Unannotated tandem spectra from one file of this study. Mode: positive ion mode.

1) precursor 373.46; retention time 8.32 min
<peaks>
117.93=19%
128.97=71%
130.04=20%
146.96=49%
175.04=20%
204.07=15%
211.16=12%
226.99=14%
228.03=22%
229.08=13%
239.07=14%
240.07=15%
241.03=16%
242.05=56%
243.06=20%
245.04=20%
246.06=27%
254.04=48%
255.02=100%
256.10=50%
274.14=39%
282.71=12%
291.07=14%
310.07=13%
313.04=14%
316.44=12%
328.06=18%
337.10=14%
338.08=24%
339.08=15%
354.07=63%
355.05=100%
356.06=88%
357.03=44%
363.15=37%
364.39=26%
</peaks>

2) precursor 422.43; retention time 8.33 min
<peaks>
213.13=7%
229.04=6%
242.00=6%
256.06=6%
258.08=4%
259.99=5%
275.99=5%
277.04=4%
291.06=4%
294.01=7%
295.00=4%
304.07=12%
305.11=5%
306.03=6%
308.09=10%
310.14=4%
338.13=14%
339.27=4%
362.94=4%
364.98=8%
368.10=4%
377.22=3%
378.05=4%
379.12=5%
386.07=18%
386.97=8%
403.09=17%
404.12=100%
405.09=34%
406.10=7%
412.06=6%
412.70=7%
413.20=5%
413.72=7%
</peaks>

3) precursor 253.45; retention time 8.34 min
<peaks>
154.91=6%
165.93=22%
182.00=7%
194.01=79%
194.97=100%
207.01=13%
208.06=5%
212.03=7%
219.92=5%
224.99=6%
235.01=42%
236.00=14%
237.03=89%
243.82=6%
</peaks>

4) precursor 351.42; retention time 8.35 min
<peaks>
186.16=6%
189.02=8%
202.82=7%
216.91=11%
230.09=12%
231.02=8%
236.04=6%
251.99=7%
253.02=7%
253.98=8%
260.05=7%
261.03=9%
261.95=13%
276.16=6%
278.01=7%
288.11=13%
290.01=7%
290.90=16%
291.89=13%
293.48=6%
304.11=15%
305.08=11%
306.12=13%
307.14=16%
308.10=12%
314.07=9%
315.00=14%
322.01=9%
332.01=79%
333.05=100%
334.13=24%
335.07=8%
341.16=9%
341.69=15%
342.24=12%
342.75=16%
</peaks>

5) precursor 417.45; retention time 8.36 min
<peaks>
129.01=18%
157.08=10%
175.05=16%
203.03=7%
203.97=10%
205.07=13%
215.07=8%
218.03=8%
229.07=11%
236.95=11%
242.16=10%
246.07=11%
247.11=10%
270.06=21%
271.11=10%
285.06=22%
286.00=28%
286.94=11%
288.09=42%
289.07=9%
303.00=10%
304.06=34%
325.00=8%
326.99=8%
341.12=7%
357.07=7%
374.22=7%
381.04=23%
382.12=11%
398.10=48%
399.12=97%
400.12=100%
401.10=14%
407.20=10%
408.01=13%
408.89=10%
</peaks>

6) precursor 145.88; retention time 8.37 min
<peaks>
57.97=9%
71.99=40%
75.01=16%
84.94=8%
85.94=9%
86.91=7%
97.00=4%
97.91=5%
98.98=4%
99.95=12%
100.95=4%
103.92=11%
108.94=3%
112.04=5%
116.92=7%
117.94=98%
126.93=38%
127.99=44%
129.03=100%
</peaks>

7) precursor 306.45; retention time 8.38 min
<peaks>
104.96=5%
112.01=20%
128.97=6%
130.09=5%
148.00=7%
157.00=8%
157.97=11%
173.90=30%
174.94=13%
176.04=9%
177.95=6%
200.97=5%
204.99=10%
205.98=11%
207.93=8%
219.13=7%
219.94=6%
245.03=10%
246.00=17%
247.11=12%
259.11=5%
260.09=7%
261.09=10%
262.00=18%
263.03=9%
270.09=4%
271.10=6%
277.10=5%
277.98=6%
287.01=33%
288.05=100%
289.00=65%
290.00=15%
296.05=6%
296.65=8%
297.44=8%
</peaks>

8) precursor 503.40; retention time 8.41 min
<peaks>
166.08=18%
243.95=10%
258.08=12%
260.10=12%
273.96=10%
276.00=12%
288.18=13%
322.92=10%
355.11=10%
356.05=10%
357.12=12%
367.13=8%
369.25=9%
370.16=12%
371.04=37%
372.06=22%
373.07=17%
374.04=11%
375.16=11%
382.94=9%
385.05=25%
386.10=10%
387.08=14%
389.18=17%
403.06=12%
458.12=11%
459.14=8%
467.10=15%
468.14=9%
484.13=62%
485.17=100%
486.09=77%
487.13=15%
493.23=9%
493.75=17%
494.44=11%
</peaks>

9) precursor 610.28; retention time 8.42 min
<peaks>
267.11=14%
268.00=7%
324.82=100%
354.98=9%
364.98=32%
367.10=6%
381.04=8%
382.10=9%
429.02=6%
444.09=7%
463.07=8%
464.26=6%
477.03=6%
478.10=14%
479.17=9%
480.06=8%
481.02=8%
482.20=9%
486.56=22%
492.17=8%
494.21=9%
495.29=15%
496.18=8%
497.11=7%
512.16=7%
524.85=6%
565.20=9%
566.26=13%
573.13=6%
574.21=9%
591.17=71%
592.20=74%
593.23=32%
594.15=7%
599.83=12%
600.49=18%
</peaks>

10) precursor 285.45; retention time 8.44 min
<peaks>
110.04=10%
129.94=7%
136.06=7%
151.91=5%
153.07=5%
155.97=9%
157.00=7%
165.91=12%
169.95=7%
188.10=16%
194.96=10%
196.04=5%
199.12=4%
212.01=13%
223.97=5%
225.13=8%
226.03=5%
226.94=6%
238.02=7%
239.04=13%
240.00=12%
241.08=9%
242.14=5%
247.97=11%
248.91=9%
251.03=8%
256.02=6%
257.02=43%
258.02=8%
266.01=55%
267.00=100%
268.02=75%
269.02=18%
275.06=5%
275.64=10%
276.22=7%
</peaks>

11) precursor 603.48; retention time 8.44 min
<peaks>
260.00=7%
261.08=13%
357.15=8%
364.98=8%
375.10=8%
398.16=7%
423.12=7%
455.14=13%
456.09=14%
457.15=8%
470.10=7%
471.15=12%
472.11=14%
474.14=10%
475.17=7%
484.20=6%
485.24=11%
486.21=16%
487.18=14%
488.22=8%
489.16=8%
512.94=8%
527.10=10%
528.09=8%
542.27=6%
544.08=7%
557.09=6%
559.22=8%
560.30=7%
567.17=7%
584.09=56%
585.06=100%
586.12=54%
587.25=12%
593.51=15%
594.25=6%
</peaks>

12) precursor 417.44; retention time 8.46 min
<peaks>
128.94=19%
156.96=12%
175.04=15%
204.05=9%
204.98=11%
213.19=7%
229.03=12%
236.98=11%
242.10=13%
245.94=12%
246.95=14%
260.19=9%
270.05=30%
271.06=12%
272.10=7%
284.08=7%
285.11=21%
286.12=34%
287.00=11%
288.11=39%
289.03=9%
301.05=7%
303.09=12%
304.04=31%
324.90=8%
327.05=12%
371.98=9%
373.05=8%
381.11=21%
382.10=12%
398.11=50%
399.07=97%
400.10=100%
401.06=21%
407.38=14%
408.33=18%
</peaks>

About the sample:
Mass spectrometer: LTQ FT
Preparation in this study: Direct infusion of bacterial extracts or nanoDESI-MS/MS sampling from agar cultures on LTQ FT instrument.
Method: nanoDESI-MS/MS direct sampling
Run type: medium control
Medium: ISP2 agar
Title: Molecular networking as a dereplication strategy -Figure 4
